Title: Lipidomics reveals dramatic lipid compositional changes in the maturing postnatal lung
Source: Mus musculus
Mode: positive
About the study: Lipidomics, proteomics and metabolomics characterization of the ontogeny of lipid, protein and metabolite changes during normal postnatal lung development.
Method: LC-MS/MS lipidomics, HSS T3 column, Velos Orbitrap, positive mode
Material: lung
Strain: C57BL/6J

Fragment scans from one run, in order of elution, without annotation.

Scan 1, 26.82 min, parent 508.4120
508.4122 100
184.0720 43
104.1064 9
490.3984 8
124.9991 5
149.0222 2
240.0976 1
448.2872 1
181.0247 1
126.0209 1

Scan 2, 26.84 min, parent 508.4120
184.0004 100
508.4196 81
445.2821 68
490.3681 67
307.0883 61
491.3386 33
463.3923 17
449.3500 8
184.9867 7
444.4004 6
125.1083 6
448.1571 5
104.0984 5
240.0683 4
289.1940 4
367.3312 4
421.1942 3
462.4503 3
308.1034 3
141.0349 2
464.2372 2
283.3553 2
446.1804 2
472.5576 2
378.3481 2
465.0742 2
486.3347 2
433.1399 2
429.0526 1
381.0875 1
314.2444 1
310.3619 1
451.0652 1
192.1172 1
453.1669 1
404.2203 1

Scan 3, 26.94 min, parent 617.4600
183.9794 100
599.4150 14
600.2925 6
573.1865 4
558.1998 3
557.1621 2
392.3288 2
532.8707 2
559.2242 1
393.2897 1
447.2163 1
543.3539 1

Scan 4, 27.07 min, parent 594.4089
183.9474 100
577.2274 11
576.2908 11
513.4363 4
536.3835 4
534.5082 4
496.3853 3
453.4975 3
531.3004 3
550.5251 3
549.3922 3
392.3150 2
509.1669 2
535.3039 2
520.5729 2
551.4388 2
370.1220 1
125.0336 1
464.4094 1
559.2906 1
196.0993 1
573.2520 1
169.0259 1
518.3431 1
400.3299 1
561.7045 1
517.2783 1
584.1457 1
462.4547 1
541.7182 1
574.5428 1

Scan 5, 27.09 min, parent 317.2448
285.2093 100
267.1623 29
257.1771 15
235.1127 9
243.1371 9
221.1593 8
175.1615 8
161.0743 8
189.1042 7
201.1061 7
149.0614 6
299.1586 6
203.1672 5
187.1198 5
135.1567 5
207.0888 5
275.2600 4
209.1585 4
195.0788 4
215.0864 4
181.2081 4
233.1119 4
261.0627 4
147.0417 4
247.1931 3
163.1415 3
121.1535 3
123.1129 3
173.1083 3
239.1769 3
223.1348 2
95.1051 2
193.1383 2
197.1171 2
159.1513 2
109.1357 2

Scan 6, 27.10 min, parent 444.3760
311.2588 100
426.3600 27
429.1470 19
427.2487 19
399.2361 12
384.1993 11
381.2428 8
385.3954 8
312.1161 5
387.1906 5
401.2460 4
386.4032 3
297.2310 3
400.2612 3
381.8753 3
177.0515 3
409.7126 3
408.2713 2
337.3058 2
383.0099 2
392.6501 2
363.3428 2
345.2228 2
207.1917 2
438.1991 2
275.3451 2
328.1245 2
327.3140 2
315.3199 2
221.9271 2
287.0132 2
322.0957 2
341.8851 2
365.1700 2
417.3437 2
347.2939 1

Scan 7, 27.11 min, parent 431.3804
98.9835 100
361.0236 48
312.2957 34
208.9514 33
343.0128 19
210.9485 17
311.2918 15
149.0435 9
359.0239 8
360.0279 6
342.0095 4
151.0404 4
320.9186 3
413.2404 3
90.0332 3
239.8711 2
119.0835 2
188.8592 2
125.8641 2
166.9545 2
146.9018 2
185.9100 2

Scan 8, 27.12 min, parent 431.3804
244.0661 100
228.1314 47
320.8549 29
342.9635 27
173.0196 16
227.0916 15
209.0513 15
163.0682 13
318.9442 12
312.3032 12
193.0606 9
198.1083 9
311.1988 9
211.0687 8
181.1486 8
413.1979 7
386.2023 7
272.1540 6
191.0723 6
226.1183 6
340.2437 5
343.9992 4
341.0331 4
237.0600 4
149.0012 3
371.0707 3
414.3192 3
147.1310 3
175.1454 3
95.0667 3
229.1256 3
273.2527 3
342.0182 2
321.9015 2
371.9373 2
244.9334 2

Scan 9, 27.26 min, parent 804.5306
184.0187 100
772.5563 46
745.5892 38
619.6190 24
786.4491 16
773.5754 15
605.5932 13
744.4678 9
496.3121 7
621.5347 7
761.5491 5
787.4470 5
746.6128 5
184.8935 4
663.5710 4
548.4550 4
736.2423 3
450.3911 3
478.3716 2
701.2512 2
747.4219 2
589.5380 2
590.5532 2
629.5784 2
763.0695 2
728.5153 2
601.5531 2
595.5584 2
752.3837 2
768.5464 2
785.3925 2
723.3647 1
497.3013 1
638.4548 1
506.4687 1
690.1580 1

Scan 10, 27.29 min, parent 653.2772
597.2158 100
541.1536 61
653.2783 37
329.0947 18
409.0607 16
485.0909 5
99.0258 5
385.1568 3
352.9982 3
147.1159 2
311.0846 1
465.1215 1
273.0325 1
255.0222 1

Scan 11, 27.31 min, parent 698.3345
597.2154 100
653.2776 82
541.1529 37
329.0946 9
409.0601 5
385.1571 3
485.0866 2
184.0726 1

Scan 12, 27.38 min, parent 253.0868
235.1081 100
196.1047 73
236.0865 34
138.0161 24
178.0321 19
211.0450 15
193.0712 9
194.9794 9
194.1111 6
156.0856 4
197.0533 4
169.0114 3
98.0531 3
142.0759 3
207.1241 3
182.1500 3
151.1245 3
139.0819 2
217.0443 2
154.1682 2
112.0465 2
149.0783 2
123.0730 2
137.1348 2
164.1942 2
221.1357 1
180.1532 1
179.0662 1
212.2017 1
111.0675 1
125.0240 1
225.1794 1

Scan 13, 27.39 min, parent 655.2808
599.2175 100
543.1547 51
655.2805 44
542.1569 15
598.2179 14
411.0592 9
331.0906 8
330.0981 6
410.0638 6
329.0947 5
487.0916 3
409.0605 3
99.0257 3
101.0214 2
541.1557 2
354.9955 2
387.1543 2
147.1157 2
486.0929 1
386.1624 1
467.1213 1

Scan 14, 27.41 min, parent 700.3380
599.2170 100
655.2802 83
543.1548 34
598.2182 24
542.1566 11
146.9805 11
184.0719 8
654.2789 4
495.4379 4
411.0608 3
517.4223 3
330.0952 3
331.0928 3
541.1428 2
458.4920 2
597.1998 2
439.2799 2
592.3532 2
539.1890 1
346.9405 1
468.1014 1
539.4637 1
242.9501 1
351.9952 1

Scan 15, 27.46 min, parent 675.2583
407.0544 100
408.0651 15
657.5264 3
534.4388 2
656.5157 1
184.0622 1

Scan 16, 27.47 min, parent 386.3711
368.3055 100
369.2467 41
341.1648 38
326.9001 22
323.1677 10
294.1024 9
328.3002 7
97.0823 7
205.1089 7
258.1679 6
298.1165 6
358.3511 5
273.2154 5
259.1889 4
117.0878 4
330.2592 4
344.4258 4
354.4201 4
318.3486 4
255.1865 4
147.9382 3
313.0697 3
370.1259 3
334.1215 3
282.1607 3
103.1281 3
243.2069 3
236.2029 3
204.1157 3
281.1576 3
256.1695 3
230.1679 3
234.1716 3
257.1862 2
241.2574 2
271.1231 2

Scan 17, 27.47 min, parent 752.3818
100.1114 100
184.0717 24
146.9804 5
710.2349 5
569.4495 4
389.3025 4
431.3228 2
361.2711 2
693.4267 2
548.7070 1
558.6161 1
260.3288 1
463.6880 1
333.9042 1
691.3042 1
348.8782 1
118.0920 1
461.6826 1

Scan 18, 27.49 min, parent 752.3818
653.3411 100
364.1400 81
734.5238 72
392.2718 49
693.4994 47
611.5209 44
735.4810 33
711.4001 22
389.3491 20
567.4897 18
361.2277 13
654.6666 13
700.4679 12
628.5461 12
667.1858 9
369.1680 9
583.4098 9
716.5487 8
546.5056 7
366.2650 7
722.2363 7
680.4780 7
692.4092 7
622.7972 6
473.8480 6
730.3561 6
710.1808 6
673.4008 6
709.0172 6
561.0262 6
454.1334 5
199.0685 5
569.5190 5
518.4351 5
621.4315 5
576.4045 4

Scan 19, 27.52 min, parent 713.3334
653.2850 100
695.4504 49
628.2822 21
655.2744 19
656.3030 17
654.2656 16
637.4377 15
671.1956 14
572.4767 13
431.0662 13
524.1187 12
610.1415 12
696.3696 11
609.4866 10
627.3328 10
705.0902 10
678.5682 10
546.3898 9
651.5526 9
694.7117 8
639.6367 8
679.4626 8
661.7562 8
455.2946 7
349.0042 7
481.1765 7
629.6204 7
375.3910 7
615.2913 6
611.2639 6
470.4389 6
590.9893 6
559.5431 6
295.0766 6
669.2932 6
587.3668 5

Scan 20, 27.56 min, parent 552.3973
534.3378 100
183.9946 77
535.1645 11
507.3008 3
517.3181 1

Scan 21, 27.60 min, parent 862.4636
844.5159 100
775.4873 90
677.6746 72
210.2038 28
208.0511 25
578.3472 20
803.6034 17
764.6631 17
721.6998 17
819.3113 16
780.4694 15
720.0496 14
437.3831 14
802.5497 14
675.4868 12
594.4172 12
776.8510 11
840.9475 11
184.1015 10
733.4912 10
794.6367 10
587.3674 10
689.7107 9
655.5542 9
820.0421 9
804.6615 9
801.9131 9
786.3130 8
671.9725 8
643.6228 8
625.1689 8
823.2231 8
606.1041 7
812.7577 7
759.1941 7
814.5342 7

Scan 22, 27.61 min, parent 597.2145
541.1536 100
597.2160 61
329.0950 33
409.0608 29
485.0915 17
99.0258 16
352.9987 14
273.0328 6
147.1159 5
255.0221 5
311.0844 3
197.0018 2
239.0451 2
175.0142 2

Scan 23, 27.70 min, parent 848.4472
663.5435 100
830.5680 99
196.0797 51
575.4746 50
707.6570 49
654.3995 37
761.5873 34
730.5214 34
728.4449 26
812.6775 25
653.3792 24
551.7260 20
810.5015 20
672.6802 20
564.2077 19
798.6421 18
676.5704 18
789.8149 17
831.6927 17
816.4879 16
662.5299 16
675.6735 15
485.2368 15
804.5524 14
661.6240 12
410.1073 11
796.5806 10
720.3607 10
636.2300 10
269.0135 10
195.0061 10
566.1704 9
762.6594 9
772.5291 9
691.4492 9
802.5244 9

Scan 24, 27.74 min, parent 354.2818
103.0786 100
175.0410 64
337.1766 30
336.3167 6
295.1953 2
280.2568 2
293.9690 2
319.3691 2
309.0847 2
255.1736 2
211.1299 1
267.1110 1
192.1570 1

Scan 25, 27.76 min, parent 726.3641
667.4761 100
653.3491 93
628.5195 24
708.5884 23
364.2770 18
709.4917 12
369.1224 11
668.3579 11
602.3406 9
184.0883 9
666.5305 8
543.6437 8
311.1771 6
651.9825 6
597.2656 6
695.9852 6
365.3152 5
691.6725 5
650.4050 5
388.1495 5
341.2635 4
681.4385 4
577.3625 4
585.5536 4
343.2381 4
646.3773 3
447.1487 3
366.1442 3
627.4612 3
264.0955 3
592.3213 3
293.3194 2
412.2860 2
654.7928 2
626.5236 2
395.1845 2

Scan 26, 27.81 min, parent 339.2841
321.2053 100
265.1483 33
303.2605 30
322.1660 26
279.0696 25
283.1391 17
297.1207 15
193.2280 11
280.0314 10
209.1530 9
95.0280 9
293.2559 9
151.1434 8
266.2377 8
267.9994 6
281.0409 6
263.0614 6
247.1477 6
251.1624 6
181.1774 5
97.1034 5
125.0618 5
255.2294 5
169.0286 5
311.3038 5
163.1995 4
249.1436 4
284.0125 4
113.0817 4
227.0826 4
261.1757 4
196.1100 4
149.1846 4
111.0456 4
305.1514 3
184.8793 3

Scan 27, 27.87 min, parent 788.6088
183.9469 100
603.4838 93
770.3928 18
729.4889 14
647.5406 10
728.3765 7
771.5532 4
450.2229 4
184.9932 4
752.5270 3
745.6139 3
185.9704 3
532.3409 2
455.2849 2
746.4507 2
730.5431 2
518.4316 2
756.6500 2
633.0657 2
605.3774 2
727.4044 2
772.6655 2
690.5785 2
703.3470 2
642.3179 2
754.4091 1
629.6010 1
646.4771 1
744.2563 1
523.5833 1
524.4259 1
403.2397 1
663.1425 1
560.3657 1
503.0114 1
614.4335 1

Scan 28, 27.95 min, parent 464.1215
446.3669 100
445.3680 35
292.2964 25
310.3064 24
171.1367 23
179.0671 22
124.9994 20
443.8578 19
137.0586 19
449.4009 17
317.3298 17
255.2930 16
139.0741 16
255.9092 16
326.1502 15
206.9044 15

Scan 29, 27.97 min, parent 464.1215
446.4100 100
447.1007 100
445.4306 32
419.3120 22
404.2582 17
429.2323 10
420.0926 9
401.3339 9
418.4611 9
421.1216 8
405.2090 7
403.4824 7
388.4102 6
378.8493 6
428.3606 6
406.1052 6
449.3476 5
351.3620 4
442.3668 4
408.3043 4
390.4181 3
155.0964 3
301.2538 3
310.3752 3
444.2330 3
411.7366 3
410.4078 3
447.8244 3
179.0689 2
243.0378 2
319.2496 2
383.2438 2
167.1250 2
123.1089 2
260.0146 2
386.3653 2

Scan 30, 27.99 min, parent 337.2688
319.2235 100
277.1165 34
245.1584 26
263.2363 23
278.1839 19
320.0698 18
281.1562 14
295.2079 11
280.1620 11
301.2065 11
151.1395 10
253.1407 7
193.1172 7
293.2697 6
185.1184 5
175.1722 5
207.1672 5
143.1786 4
181.0309 4
279.1645 4
288.9119 4
135.1435 4
165.1951 4
179.1359 4
121.0893 4
261.2659 3
221.2283 3
253.7545 3
249.1170 3
163.1716 3
223.0518 3
307.2127 3
271.2987 3
183.0965 2
273.3225 2
295.9212 2
